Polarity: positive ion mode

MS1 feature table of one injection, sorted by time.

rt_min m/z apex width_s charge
7.65 603.313 1.3e1 4 -
7.66 485.237 2.9e1 5 -
7.66 484.234 2.5e1 3 -
7.67 133.102 2.7e1 5 -
7.67 453.280 2.5e1 2 -
7.67 119.085 2.1e1 4 -
7.68 105.070 1.2e1 4 -
7.68 100.012 5.1e0 9 -
7.69 369.008 7.1e0 6 -
7.69 109.062 4.1e0 5 -
7.70 236.942 9.1e0 4 -
7.70 102.504 3.0e0 4 -
7.70 227.125 2.6e1 5 -
7.70 280.097 2.3e1 6 -
7.70 267.100 1.5e1 5 -
7.70 131.962 4.1e0 4 -
7.71 115.963 1.5e1 4 -
7.72 139.986 1.6e1 4 -
7.72 117.942 1.0e1 3 -
7.72 101.070 6.1e0 11 -
7.72 102.038 5.1e0 4 -
7.72 141.018 3.0e0 5 -
7.73 137.128 1.3e1 3 -
7.73 485.255 1.1e1 3 -
7.73 258.880 7.1e0 4 -
7.73 127.971 4.1e0 5 -
7.73 179.078 3.0e0 3 -
7.75 112.512 6.1e0 4 -
7.75 266.080 4.1e0 3 -
7.75 111.520 1.4e1 12 -
7.75 141.093 5.1e0 5 -
7.76 178.992 3.0e0 6 -
7.78 111.979 1.7e1 3 -
7.78 130.005 1.2e1 7 -
7.78 155.110 5.1e0 2 -
7.79 199.990 1.0e1 5 -
7.80 275.200 7.1e0 3 -
7.81 169.979 1.7e1 9 -
7.81 113.016 7.3e0 4 -
7.81 116.976 3.0e0 5 -
